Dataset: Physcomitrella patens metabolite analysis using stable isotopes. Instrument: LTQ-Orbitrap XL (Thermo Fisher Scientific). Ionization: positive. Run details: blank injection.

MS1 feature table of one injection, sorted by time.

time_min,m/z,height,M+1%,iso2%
36.46,186.956,1.7e5,4,-
36.71,249.200,3.4e4,-,-
36.74,249.211,3.6e4,13,59
36.78,249.206,2.8e6,14,1
36.78,266.233,1.1e6,14,1
36.78,294.264,3.5e5,15,-
36.78,280.248,1.9e5,16,-
36.78,271.188,9.7e4,12,-
36.78,173.154,9.3e4,9,-
36.82,102.091,1.8e5,-,-
36.90,158.154,6.3e4,8,-
37.14,767.503,7.2e5,41,9
37.18,549.080,7.1e4,11,14
37.31,102.091,2.0e5,-,-
37.31,171.149,7.4e4,-,-
37.35,186.956,1.5e5,-,-
37.39,102.091,1.7e5,-,-
37.44,371.327,3.9e4,24,-
37.52,102.091,1.8e5,-,-
37.65,453.369,6.1e4,31,-
37.91,330.337,4.6e4,19,-
38.21,471.246,5.1e4,-,-
38.25,186.956,1.2e5,3,-
38.33,102.091,1.7e5,-,-
38.59,102.091,1.5e5,-,-
38.68,102.091,1.8e5,-,-
39.37,102.091,1.8e5,-,-
39.45,393.286,5.5e4,20,-
39.50,357.246,6.0e4,19,-
40.09,102.091,1.6e5,-,-
40.09,404.319,6.6e4,-,-
40.14,271.151,8.0e4,21,-
40.23,359.261,7.0e4,-,-
40.23,288.253,6.8e4,14,-
40.36,284.331,3.3e4,-,-
40.45,376.288,5.8e4,-,-
40.50,343.266,1.9e5,19,1
40.54,545.265,4.7e4,22,-
40.59,540.286,4.0e4,20,7
40.81,217.180,1.0e5,10,-
40.81,129.127,7.8e4,-,-
40.81,199.169,5.2e4,8,-
40.81,388.314,3.7e4,-,-
40.94,102.091,1.6e5,-,-
40.94,358.368,1.4e5,23,-
40.99,263.164,3.2e4,-,-
41.03,341.251,1.4e5,-,-
41.03,862.547,3.2e4,59,-
41.34,388.314,4.6e4,-,-
41.52,616.478,4.2e4,-,-
41.61,326.378,3.8e4,18,-
41.74,390.304,6.5e4,-,-
41.79,217.180,1.4e5,10,-
41.79,199.169,1.0e5,10,-
41.79,111.117,4.4e4,-,-
41.96,102.091,1.3e5,-,-
42.19,223.064,3.9e5,6,10
42.19,297.082,3.3e5,20,13
42.19,315.093,1.5e5,19,11
42.19,224.063,5.5e4,-,-
42.32,102.091,1.3e5,-,-
42.32,605.142,4.9e4,12,15
42.36,381.243,4.2e4,-,-
42.77,422.348,5.6e4,-,-
43.03,102.091,1.3e5,-,-
43.21,345.282,4.6e4,-,-
43.60,429.341,1.3e5,-,-
43.65,811.641,5.3e4,-,-
43.74,102.091,1.4e5,-,-
43.96,811.639,5.4e4,-,-
44.14,102.092,1.3e5,-,-
44.93,102.091,1.0e5,-,-
44.98,328.275,3.5e4,-,-
45.06,267.172,5.1e4,11,-
45.20,329.287,3.5e4,-,-
45.24,327.272,1.7e5,-,-
45.24,279.126,7.0e4,-,-
45.29,405.322,7.5e5,-,-
45.33,387.311,4.0e5,-,-
45.55,388.315,7.2e4,-,-
45.55,407.319,5.0e4,-,-
45.59,406.325,1.5e5,-,-
45.59,699.596,9.9e4,44,-
45.59,461.330,4.1e4,-,-
45.73,437.374,1.4e5,26,2
45.73,316.285,4.8e4,17,-
45.73,459.356,4.2e4,27,-
46.30,799.557,4.0e4,-,-
46.66,830.600,6.7e4,49,-
46.70,389.112,4.9e5,21,19
46.70,297.083,1.2e5,-,-
46.70,102.091,9.0e4,-,-
46.70,844.616,4.2e4,52,13
46.70,406.139,3.5e4,21,14
46.74,223.064,6.0e4,4,7
46.88,428.338,8.1e5,-,-
46.88,430.335,5.4e4,-,-
46.92,809.637,7.7e5,66,-
46.92,812.635,4.4e4,-,-
47.01,259.191,9.1e4,12,-
47.27,429.340,2.5e5,-,-
48.04,791.626,4.3e4,-,-
48.26,621.435,3.3e4,-,-
48.53,811.639,1.4e5,-,-
49.12,773.615,1.6e5,60,10
49.26,1121.643,7.0e4,-,-
49.72,1122.647,4.2e4,32,13
49.77,837.514,4.3e4,47,11
49.86,712.492,4.7e4,42,-
50.15,816.585,2.3e5,47,13
50.15,822.543,1.1e5,-,-
50.30,223.064,6.0e4,6,9
50.35,463.132,4.1e5,40,22
50.35,821.540,2.3e5,-,-
50.35,480.158,2.3e5,37,21
50.35,445.121,1.0e5,23,17
50.35,371.102,7.4e4,22,13
50.35,297.083,6.6e4,-,-
50.35,501.088,4.9e4,21,24
51.10,694.461,3.3e4,-,-
51.35,391.285,3.7e4,23,-
51.70,876.803,8.8e4,59,18
51.75,614.485,3.2e4,35,-
51.80,850.253,7.5e5,79,64
51.80,1016.690,5.9e5,59,20
51.80,1021.645,3.7e5,59,-
51.80,902.819,1.3e5,59,18
51.80,1030.706,7.2e4,65,20
51.80,1037.619,6.7e4,52,16
51.80,758.278,4.5e4,50,35
51.80,866.462,4.5e4,56,32
51.80,1220.347,4.2e4,117,101
51.80,682.461,4.1e4,43,11
51.80,879.284,3.9e4,61,41
51.80,712.472,3.9e4,43,12
51.80,482.406,3.8e4,-,-
51.80,1044.721,3.3e4,57,21
52.04,336.327,1.1e5,21,-
52.14,526.432,4.1e4,25,-
52.29,504.325,3.6e4,30,6
52.38,702.215,1.1e6,65,52
52.38,716.231,1.5e5,61,30
52.38,371.102,8.7e4,22,15
52.38,445.121,5.1e4,7,19
52.38,667.178,4.4e4,41,33
52.38,730.246,3.7e4,52,29
52.57,431.353,5.1e4,28,-
53.02,1023.651,7.0e4,-,-
53.02,992.741,5.4e4,66,20
53.06,352.322,9.1e4,24,-
53.27,371.102,4.0e5,22,15
53.27,568.193,1.2e5,31,19
53.27,223.064,8.0e4,-,-
53.31,554.177,1.1e6,50,31
53.31,537.150,1.5e5,33,24
53.31,575.106,1.1e5,34,32
53.31,519.140,7.6e4,29,23
53.31,297.083,4.5e4,-,-
53.96,1221.750,2.6e5,71,28
53.96,1230.810,4.9e4,67,24
54.00,1216.795,1.6e5,71,26
54.00,1237.724,4.9e4,70,29
54.00,997.696,3.6e4,57,20
54.06,992.741,8.0e4,67,20
55.11,992.741,5.1e4,54,16
55.11,1234.363,4.9e4,-,-
55.11,710.492,4.3e4,40,6
56.07,1416.900,4.8e4,94,44
56.12,938.287,2.0e5,84,65
56.12,924.272,1.9e5,86,63
56.12,1421.856,7.6e4,82,36
56.12,878.284,5.8e4,-,-
56.12,1235.364,5.6e4,90,61
56.12,880.478,4.8e4,62,-
56.36,628.196,1.2e6,59,41
56.36,642.211,3.0e5,57,29
56.36,371.102,1.7e5,23,16
56.36,445.121,6.1e4,24,18
56.36,223.064,4.8e4,5,8
56.36,611.169,4.3e4,41,34
56.36,632.189,3.5e4,27,-
56.36,593.159,3.3e4,31,26
56.36,656.227,3.2e4,35,28
56.40,649.125,8.1e4,41,33
56.50,708.513,4.2e4,-,-
56.50,680.481,3.6e4,37,10
56.55,694.497,1.1e5,41,-
56.76,685.437,3.2e4,45,10
56.81,864.268,5.5e5,83,71
56.81,871.182,3.5e5,-,-
56.81,891.279,6.1e4,-,-
56.85,184.986,7.8e5,4,38
56.85,461.330,1.8e5,-,-
56.85,141.984,1.5e5,-,-
56.85,100.510,9.2e4,-,-
56.85,140.996,7.9e4,-,-
56.85,111.522,7.6e4,-,-
56.85,140.962,6.6e4,-,-
56.85,143.959,5.0e4,-,-
